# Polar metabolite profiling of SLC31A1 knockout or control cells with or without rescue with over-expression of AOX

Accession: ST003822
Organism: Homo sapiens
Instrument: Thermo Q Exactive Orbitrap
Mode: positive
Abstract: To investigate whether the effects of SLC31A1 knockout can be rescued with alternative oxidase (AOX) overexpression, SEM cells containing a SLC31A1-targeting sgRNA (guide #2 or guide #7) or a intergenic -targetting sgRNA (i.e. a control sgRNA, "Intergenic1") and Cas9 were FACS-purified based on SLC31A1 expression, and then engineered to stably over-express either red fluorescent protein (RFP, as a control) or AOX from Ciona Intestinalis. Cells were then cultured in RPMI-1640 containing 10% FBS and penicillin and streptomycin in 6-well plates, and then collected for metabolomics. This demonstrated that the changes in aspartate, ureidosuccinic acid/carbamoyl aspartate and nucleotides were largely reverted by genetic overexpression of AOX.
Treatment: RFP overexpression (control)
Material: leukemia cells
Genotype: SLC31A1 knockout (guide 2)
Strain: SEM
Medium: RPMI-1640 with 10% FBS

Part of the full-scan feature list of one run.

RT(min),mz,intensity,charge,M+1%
8.00,277.090,8.2e4,-,-
8.00,229.129,7.8e4,-,-
8.00,177.066,7.4e4,-,-
8.00,152.071,6.6e4,-,-
8.02,392.117,4.3e5,-,-
8.02,238.082,4.3e5,-,-
8.02,239.066,4.0e5,-,-
8.02,229.082,4.0e5,-,-
8.02,566.132,3.3e5,1,27
8.02,258.061,2.2e5,-,-
8.02,286.103,1.9e5,-,-
8.02,177.043,1.8e5,-,-
8.02,150.066,1.6e5,-,-
8.02,143.045,1.4e5,-,-
8.02,180.087,1.3e5,-,-
8.02,139.039,1.2e5,-,-
8.02,276.118,1.2e5,-,-
8.02,290.086,1.2e5,-,-
8.02,158.045,1.1e5,-,-
8.02,140.034,1.1e5,-,-
8.02,173.044,9.5e4,-,-
8.02,158.081,9.4e4,-,-
8.02,433.143,9.3e4,-,-
8.02,140.011,9.2e4,-,-
8.02,383.091,8.0e4,-,-
8.02,498.108,8.0e4,-,-
8.02,209.044,7.8e4,-,-
8.02,359.126,7.3e4,-,-
8.05,210.061,4.3e5,-,-
8.05,164.055,3.1e5,-,-
8.05,376.133,2.7e5,-,-
8.05,160.060,2.4e5,-,-
8.05,185.044,2.2e5,-,-
8.05,357.139,2.2e5,-,-
8.05,214.032,2.1e5,-,-
8.05,380.117,2.0e5,-,-
8.05,233.066,1.6e5,-,-
8.05,146.045,1.6e5,-,-
8.05,431.092,1.5e5,-,-
8.05,290.098,1.4e5,-,-
8.05,297.068,1.3e5,-,-
8.05,287.075,1.1e5,-,-
8.05,359.038,1.1e5,-,-
8.05,399.087,9.7e4,-,-
8.05,303.118,8.3e4,-,-
8.05,279.090,8.0e4,-,-
8.05,241.082,8.0e4,-,-
8.05,301.102,7.5e4,-,-
8.07,304.113,3.7e5,-,-
8.07,258.080,3.3e5,-,-
8.07,193.047,3.0e5,-,-
8.07,315.080,3.0e5,-,-
8.07,142.050,2.6e5,-,-
8.07,218.066,2.5e5,-,-
8.07,291.051,2.4e5,-,-
8.07,304.065,2.4e5,-,-
8.07,336.072,2.2e5,-,-
8.07,112.039,1.9e5,-,-
8.07,188.092,1.8e5,-,-
8.07,602.155,1.7e5,-,-
8.07,176.055,1.6e5,-,-
8.07,261.071,1.5e5,-,-
8.07,147.029,1.4e5,-,-
8.07,308.078,1.3e5,-,-
8.07,410.071,1.3e5,-,-
8.07,334.113,1.3e5,-,-
8.07,289.054,9.3e4,-,-
8.07,217.071,9.2e4,-,-
8.07,572.143,9.1e4,-,-
8.07,364.097,9.0e4,-,-
8.07,287.087,8.9e4,-,-
8.07,155.034,8.7e4,-,-
8.07,249.080,8.6e4,-,-
8.07,291.118,8.5e4,-,-
8.07,316.113,6.9e4,-,-
8.10,90.055,3.3e5,-,-
8.10,191.978,2.0e5,-,-
8.10,124.039,1.6e5,-,-
8.10,333.080,1.6e5,-,-
8.10,273.058,1.5e5,-,-
8.10,482.094,1.4e5,-,-
8.10,394.143,1.0e5,-,-
8.10,313.033,9.5e4,-,-
8.10,513.145,8.9e4,-,-
8.10,358.054,8.8e4,-,-
8.10,242.113,8.8e4,-,-
8.10,378.101,7.4e4,-,-
8.10,213.160,6.7e4,-,-
8.10,318.080,6.6e4,-,-
8.12,216.087,4.1e5,-,-
8.12,232.043,2.4e5,-,-
8.12,106.086,2.1e5,-,-
8.12,356.107,1.7e5,-,-
8.12,303.068,1.2e5,-,-
8.12,243.061,1.2e5,-,-
8.12,316.063,1.1e5,-,-
8.12,387.089,8.6e4,-,-
8.12,433.107,8.0e4,-,-
8.12,347.107,8.0e4,-,-
8.15,162.076,3.4e5,-,-
